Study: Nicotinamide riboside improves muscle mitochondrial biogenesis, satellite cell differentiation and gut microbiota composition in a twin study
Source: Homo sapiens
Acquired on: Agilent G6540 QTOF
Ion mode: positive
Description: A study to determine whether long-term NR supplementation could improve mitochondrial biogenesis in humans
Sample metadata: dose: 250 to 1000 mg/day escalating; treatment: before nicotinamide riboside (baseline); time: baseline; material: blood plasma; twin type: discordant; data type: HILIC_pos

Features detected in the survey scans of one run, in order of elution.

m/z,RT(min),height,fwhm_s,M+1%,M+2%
114.056,8.21,3.7e2,6,-,-
454.850,8.22,4.6e2,10,-,-
271.918,8.22,4.6e2,7,-,-
235.001,8.23,1.8e3,23,-,-
220.935,8.23,6.0e2,6,-,-
182.986,8.24,7.0e2,11,-,-
193.974,8.25,1.1e3,9,-,-
658.510,8.27,4.5e2,43,-,-
227.154,8.27,4.4e2,4,-,-
112.039,8.28,5.7e2,15,-,-
354.932,8.28,5.3e2,6,-,-
152.947,8.29,8.2e2,16,-,-
203.064,8.29,4.5e2,3,-,-
218.982,8.30,8.9e2,24,-,-
571.459,8.30,4.5e2,22,-,-
271.914,8.31,6.2e2,11,-,-
124.039,8.31,5.4e2,7,-,-
308.294,8.31,3.7e2,9,-,-
437.349,8.33,5.6e2,12,-,-
350.892,8.34,4.2e2,15,-,-
226.159,8.35,5.8e2,13,-,-
395.353,8.35,4.2e2,8,-,-
177.957,8.38,6.7e2,29,-,-
284.295,8.39,1.1e3,9,-,-
227.174,8.39,7.2e2,10,-,-
195.185,8.39,6.0e2,20,-,-
165.109,8.39,4.3e2,4,-,-
378.980,8.40,1.1e3,3,-,-
503.961,8.40,8.9e2,4,-,-
476.956,8.40,6.7e2,2,-,-
261.961,8.40,5.7e2,9,-,-
90.935,8.40,5.4e2,17,-,-
707.491,8.40,4.7e2,35,-,-
571.461,8.40,4.5e2,12,-,-
527.436,8.41,4.8e2,18,-,-
439.382,8.41,4.5e2,9,-,-
395.358,8.41,4.3e2,14,-,-
312.359,8.43,4.4e2,5,-,-
237.232,8.44,5.8e2,5,-,-
322.287,8.44,4.5e2,9,-,-
239.082,8.44,4.2e2,9,-,-
148.111,8.44,3.8e2,7,-,-
369.384,8.45,3.7e2,5,-,-
380.336,8.46,8.7e2,12,-,-
123.085,8.46,7.7e2,7,-,-
600.466,8.46,4.2e2,20,-,-
384.401,8.47,6.4e2,14,-,-
149.023,8.48,8.9e2,4,-,-
137.070,8.48,5.2e2,2,-,-
199.134,8.49,6.8e2,5,-,-
211.002,8.49,5.8e2,5,-,-
226.181,8.49,5.8e2,4,-,-
212.146,8.49,4.9e2,2,-,-
124.039,8.49,4.1e2,16,-,-
413.266,8.50,4.5e2,7,-,-
242.221,8.50,4.4e2,11,-,-
239.150,8.51,4.7e2,18,-,-
316.320,8.53,7.6e2,2,-,-
308.295,8.53,4.9e2,12,-,-
358.370,8.53,4.5e2,16,-,-
428.336,8.54,5.3e2,35,-,-
266.222,8.55,5.0e2,4,-,-
229.197,8.55,4.6e2,7,-,-
145.985,8.56,5.5e2,7,-,-
336.327,8.56,5.1e2,4,-,-
223.217,8.56,4.3e2,10,-,-
322.286,8.56,4.2e2,9,-,-
226.160,8.57,4.0e2,5,-,-
199.129,8.59,6.9e2,9,-,-
243.288,8.60,5.3e2,23,-,-
439.382,8.61,5.0e2,22,-,-
139.049,8.61,4.2e2,19,-,-
364.339,8.61,4.0e2,6,-,-
227.175,8.62,6.1e2,11,-,-
394.353,8.66,1.2e3,23,-,-
225.131,8.66,6.3e2,37,-,-
483.408,8.66,4.7e2,29,-,-
210.161,8.66,3.8e2,7,-,-
193.142,8.67,7.9e2,25,-,-
468.389,8.67,6.5e2,7,-,-
212.143,8.68,6.9e2,9,-,-
218.981,8.70,7.2e2,6,-,-
136.930,8.70,5.4e2,10,-,-
308.295,8.70,4.8e2,10,-,-
312.361,8.71,6.8e2,9,-,-
165.112,8.71,6.2e2,19,-,-
226.160,8.71,4.6e2,9,-,-
146.079,8.71,4.3e2,6,-,-
289.292,8.71,3.8e2,8,-,-
340.350,8.72,5.2e2,7,-,-
271.916,8.73,4.3e2,6,-,-
157.133,8.74,4.6e2,13,-,-
195.148,8.75,3.9e2,10,-,-
279.159,8.79,4.4e2,25,-,-
208.134,8.80,8.3e2,7,-,-
199.132,8.80,6.5e2,7,-,-
413.264,8.81,5.3e2,10,-,-
512.414,8.82,5.9e2,24,-,-
340.349,8.82,4.4e2,12,-,-
339.906,8.82,4.3e2,4,-,-
679.514,8.82,3.9e2,7,-,-
527.436,8.83,4.5e2,13,-,-
239.148,8.84,5.4e2,16,-,-
364.338,8.84,4.7e2,12,-,-
428.339,8.86,4.6e2,7,-,-
658.508,8.86,4.5e2,27,-,-
540.447,8.87,6.7e2,35,-,-
165.112,8.87,5.6e2,9,-,-
496.420,8.87,5.4e2,37,-,-
137.069,8.87,5.4e2,6,-,-
136.931,8.87,4.3e2,7,-,-
255.942,8.87,3.8e2,15,-,-
177.957,8.89,7.8e2,17,-,-
103.049,8.89,5.6e2,7,-,-
145.985,8.89,5.5e2,21,-,-
614.485,8.89,5.5e2,28,-,-
214.918,8.89,4.4e2,5,-,-
211.003,8.89,4.0e2,9,-,-
244.191,8.90,9.8e2,7,-,-
614.478,8.90,4.1e2,5,-,-
437.346,8.91,6.3e2,10,-,-
584.473,8.91,5.1e2,6,-,-
482.402,8.92,1.1e3,7,-,-
394.165,8.92,8.4e2,32,-,-
193.973,8.92,5.1e2,13,-,-
316.322,8.92,4.1e2,18,-,-
923.006,8.93,9.0e2,6,-,-
112.039,8.93,6.4e2,18,-,-
378.320,8.93,4.5e2,8,-,-
166.122,8.93,4.1e2,12,-,-
408.366,8.94,6.7e2,10,-,-
556.441,8.94,5.1e2,23,-,-
124.038,8.95,4.1e2,9,-,-
571.461,8.96,5.7e2,5,-,-
322.286,8.96,4.9e2,11,-,-
225.135,8.96,4.1e2,7,-,-
168.124,8.98,6.3e2,8,-,-
350.325,8.98,6.2e2,17,-,-
312.363,8.98,5.1e2,16,-,-
162.064,8.98,3.9e2,5,-,-
203.063,8.99,5.3e2,26,-,-
600.467,9.00,4.1e2,29,-,-
439.381,9.00,3.8e2,10,-,-
172.956,9.01,4.4e2,10,-,-
243.288,9.02,4.1e2,13,-,-
227.174,9.03,6.4e2,18,-,-
123.055,9.03,6.0e2,29,-,-
137.071,9.03,4.1e2,5,-,-
276.195,9.04,9.5e2,19,-,-
114.065,9.04,4.3e2,8,-,-
538.537,9.04,3.9e2,29,-,-
152.947,9.05,4.5e2,8,-,-
527.434,9.05,4.4e2,21,-,-
239.081,9.06,5.9e2,16,-,-
225.131,9.07,7.2e2,6,-,-
136.931,9.07,5.2e2,12,-,-
279.159,9.07,5.1e2,20,-,-
125.071,9.07,4.5e2,5,-,-
266.222,9.07,4.1e2,12,-,-
284.296,9.08,5.6e2,18,-,-
271.915,9.08,4.0e2,6,-,-
413.270,9.08,3.9e2,8,-,-
275.936,9.09,4.4e2,9,-,-
199.132,9.10,5.6e2,10,-,-
272.232,9.10,5.5e2,10,-,-
614.480,9.10,4.5e2,10,-,-
393.289,9.11,5.9e2,5,-,-
111.056,9.12,5.6e2,15,-,-
350.327,9.13,7.3e2,5,-,-
208.135,9.14,7.2e2,8,-,-
103.050,9.15,5.5e2,6,-,-
675.674,9.16,4.7e2,9,-,-
369.384,9.16,3.7e2,13,-,-
708.508,9.17,6.9e2,20,-,-
336.323,9.18,8.5e2,7,-,-
243.288,9.18,6.3e2,7,-,-
242.223,9.18,4.1e2,6,-,-
384.350,9.19,7.5e2,6,-,-
428.338,9.20,5.7e2,19,-,-
203.065,9.20,4.3e2,6,-,-
152.947,9.20,4.1e2,6,-,-
124.039,9.22,5.3e2,14,-,-
354.339,9.23,4.5e2,4,-,-
413.266,9.23,4.4e2,16,-,-
229.198,9.26,5.2e2,17,-,-
393.289,9.27,5.0e2,5,-,-
177.957,9.28,6.7e2,11,-,-
123.056,9.28,5.3e2,10,-,-
437.345,9.29,6.4e2,22,-,-
172.956,9.30,6.1e2,13,-,-
166.121,9.31,5.7e2,6,-,-
145.985,9.31,4.7e2,10,-,-
316.320,9.31,4.5e2,5,-,-
658.505,9.31,4.3e2,11,-,-
226.159,9.32,7.0e2,15,-,-
203.064,9.32,4.1e2,44,-,-
308.294,9.34,3.8e2,12,-,-
199.130,9.35,7.0e2,10,-,-
384.402,9.35,7.0e2,13,-,-
279.159,9.35,6.1e2,2,-,-
193.930,9.35,5.1e2,15,-,-
128.081,9.36,5.0e2,20,-,-
239.084,9.36,3.9e2,6,-,-
181.169,9.37,5.5e2,9,-,-
364.340,9.37,3.9e2,24,-,-
227.176,9.38,8.3e2,12,-,-
225.134,9.38,5.7e2,4,-,-
146.077,9.38,4.2e2,15,-,-
251.185,9.39,4.4e2,7,-,-
193.142,9.40,9.9e2,7,-,-
310.310,9.40,8.3e2,16,-,-
123.087,9.40,5.9e2,11,-,-
239.081,9.40,4.8e2,18,-,-
273.254,9.41,5.3e2,10,-,-
145.076,9.42,5.7e2,8,-,-
142.948,9.42,4.7e2,7,-,-
237.232,9.43,6.2e2,15,-,-
256.172,9.43,3.8e2,9,-,-
122.054,9.44,1.2e3,21,-,-
316.323,9.44,4.6e2,21,-,-
266.223,9.44,4.6e2,10,-,-
565.568,9.45,4.8e2,9,-,-
272.231,9.45,3.8e2,16,-,-
408.362,9.46,5.4e2,6,-,-
212.147,9.46,5.1e2,7,-,-
556.442,9.46,5.0e2,14,-,-
340.350,9.46,4.9e2,8,-,-
408.369,9.47,5.9e2,19,-,-
312.361,9.47,5.4e2,18,-,-
419.315,9.47,4.4e2,13,-,-
162.065,9.48,4.6e2,10,-,-
234.955,9.48,3.8e2,12,-,-
239.148,9.49,4.4e2,11,-,-
570.459,9.50,5.5e2,4,-,-
235.131,9.50,4.2e2,4,-,-
614.481,9.52,5.1e2,34,-,-
124.039,9.52,4.6e2,12,-,-
322.286,9.54,5.1e2,10,-,-
413.265,9.54,4.8e2,12,-,-
111.055,9.54,3.8e2,3,-,-
235.092,9.56,5.0e2,15,-,-
584.472,9.56,4.4e2,12,-,-
369.384,9.57,5.3e2,6,-,-
325.200,9.57,5.0e2,6,-,-
133.076,9.58,4.6e2,4,-,-
424.365,9.58,4.3e2,9,-,-
225.131,9.59,7.4e2,8,-,-
195.185,9.61,4.8e2,12,-,-
380.335,9.61,4.5e2,3,-,-
227.174,9.62,7.8e2,9,-,-
483.405,9.62,4.9e2,12,-,-
84.959,9.62,4.1e2,5,-,-
428.336,9.63,5.1e2,17,-,-
289.293,9.63,4.1e2,7,-,-
226.178,9.63,3.8e2,8,-,-
142.097,9.64,7.3e2,13,-,-
284.294,9.64,5.7e2,6,-,-
162.126,9.64,4.2e2,7,-,-
393.289,9.64,3.7e2,12,-,-
152.120,9.65,6.5e2,6,-,-
145.986,9.65,5.3e2,7,-,-
273.251,9.65,3.9e2,9,-,-
111.056,9.66,4.5e2,4,-,-
123.085,9.67,7.6e2,6,-,-
165.112,9.67,6.4e2,16,-,-
312.363,9.67,5.6e2,15,-,-
229.200,9.67,5.6e2,4,-,-
243.288,9.67,4.3e2,8,-,-
222.113,9.68,1.4e3,4,-,-
354.338,9.68,4.2e2,5,-,-
540.447,9.70,4.6e2,20,-,-
239.149,9.71,4.5e2,5,-,-
322.289,9.71,3.9e2,4,-,-
135.044,9.72,4.1e2,9,-,-
195.187,9.74,4.0e2,7,-,-
244.193,9.75,8.4e2,7,-,-
123.055,9.75,7.0e2,8,-,-
496.426,9.76,4.2e2,7,-,-
239.081,9.77,5.1e2,10,-,-
226.180,9.77,3.9e2,5,-,-
141.959,9.78,1.2e3,3,-,-
372.346,9.78,5.3e2,8,-,-
145.985,9.78,5.2e2,4,-,-
226.158,9.78,5.2e2,2,-,-
179.127,9.78,4.1e2,8,-,-
195.150,9.78,3.7e2,5,-,-
177.958,9.80,4.0e2,8,-,-
218.983,9.81,6.6e2,13,-,-
111.055,9.81,6.1e2,9,-,-
227.174,9.81,4.7e2,5,-,-
157.134,9.82,3.9e2,5,-,-
538.538,9.83,6.3e2,2,-,-
162.127,9.83,3.7e2,13,-,-
123.087,9.84,4.5e2,4,-,-
237.166,9.85,5.6e2,6,-,-
182.985,9.87,1.1e3,116,-,-
408.365,9.88,4.9e2,24,-,-
251.185,9.89,7.9e2,3,-,-
129.102,9.89,6.5e2,18,-,-
428.333,9.89,4.3e2,7,-,-
177.956,9.90,3.8e2,3,-,-
147.075,9.90,3.8e2,5,-,-
395.167,9.91,5.8e2,13,-,-
364.339,9.91,5.4e2,32,-,-
123.086,9.91,5.3e2,18,-,-
243.287,9.91,4.2e2,14,-,-
157.170,9.91,3.7e2,4,-,-
208.133,9.92,6.5e2,21,-,-
214.253,9.92,4.5e2,6,-,-
235.093,9.92,4.4e2,15,-,-
196.152,9.92,4.2e2,9,-,-
199.129,9.93,5.6e2,10,-,-
229.200,9.93,5.2e2,8,-,-
133.076,9.94,5.1e2,12,-,-
312.365,9.94,4.3e2,7,-,-
284.296,9.94,4.2e2,4,-,-
468.388,9.95,4.9e2,10,-,-
679.512,9.95,4.2e2,7,-,-
419.315,9.96,4.7e2,31,-,-
266.223,9.98,4.6e2,5,-,-
428.338,9.98,4.6e2,17,-,-
162.126,9.99,5.7e2,6,-,-
124.039,9.99,4.8e2,21,-,-
310.312,9.99,4.6e2,4,-,-
284.293,9.99,3.9e2,4,-,-
179.127,9.99,3.8e2,12,-,-
205.119,9.99,3.7e2,9,-,-
358.368,10.01,5.8e2,7,-,-
526.430,10.02,7.2e2,7,-,-
570.457,10.02,6.3e2,6,-,-
393.292,10.02,4.5e2,20,-,-
177.956,10.03,6.7e2,12,-,-
429.400,10.03,3.8e2,5,-,-
128.081,10.03,3.8e2,14,-,-
540.445,10.05,3.9e2,12,-,-
237.232,10.07,6.3e2,21,-,-
336.324,10.07,5.5e2,13,-,-
145.985,10.07,4.5e2,27,-,-
157.170,10.07,3.9e2,9,-,-
208.134,10.08,7.2e2,38,-,-
239.148,10.08,6.5e2,8,-,-
512.416,10.08,6.3e2,9,-,-
147.054,10.08,4.1e2,10,-,-
340.349,10.08,3.8e2,6,-,-
136.112,10.09,7.9e2,3,-,-
350.325,10.09,5.6e2,34,-,-
325.200,10.09,5.2e2,24,-,-
226.160,10.10,6.4e2,6,-,-
369.382,10.10,3.8e2,13,-,-
172.956,10.11,5.7e2,12,-,-
199.139,10.12,4.5e2,5,-,-
223.118,10.12,4.0e2,4,-,-
227.172,10.14,7.0e2,15,-,-
225.131,10.14,6.1e2,12,-,-
256.175,10.14,5.6e2,15,-,-
413.267,10.14,3.8e2,26,-,-
195.186,10.15,4.7e2,12,-,-
90.935,10.15,3.8e2,21,-,-
340.354,10.16,6.6e2,2,-,-
203.064,10.16,4.9e2,10,-,-
237.167,10.17,9.2e2,5,-,-
316.321,10.17,5.4e2,9,-,-
179.129,10.18,6.0e2,7,-,-
281.195,10.19,6.3e2,18,-,-
273.254,10.19,4.3e2,21,-,-
218.984,10.20,6.1e2,10,-,-
336.326,10.20,5.3e2,4,-,-
225.132,10.21,8.1e2,34,-,-
182.137,10.21,6.8e2,4,-,-
123.055,10.21,6.4e2,7,-,-
309.227,10.21,6.2e2,17,-,-
709.512,10.21,4.4e2,13,-,-
239.080,10.22,5.2e2,21,-,-
166.122,10.24,5.2e2,25,-,-
158.154,10.25,1.1e3,7,-,-
196.154,10.25,6.0e2,7,-,-
178.121,10.25,5.3e2,10,-,-
177.957,10.25,4.9e2,7,-,-
408.368,10.26,4.9e2,15,-,-
422.326,10.26,4.3e2,6,-,-
309.230,10.27,5.6e2,5,-,-
664.457,10.28,5.8e2,20,-,-
157.132,10.28,4.6e2,11,-,-
358.368,10.28,4.3e2,12,-,-
310.312,10.28,3.9e2,6,-,-
372.348,10.29,3.9e2,23,-,-
229.199,10.30,7.0e2,13,-,-
468.387,10.30,4.6e2,12,-,-
213.147,10.30,4.3e2,4,-,-
419.312,10.30,4.0e2,6,-,-
350.322,10.31,5.4e2,4,-,-
237.233,10.32,6.2e2,16,-,-
273.253,10.32,5.0e2,8,-,-
316.323,10.32,4.4e2,6,-,-
124.039,10.33,5.3e2,9,-,-
340.349,10.33,5.2e2,9,-,-
393.290,10.33,4.9e2,12,-,-
208.170,10.33,4.5e2,10,-,-
211.086,10.35,5.2e2,6,-,-
394.165,10.36,1.1e3,31,-,-
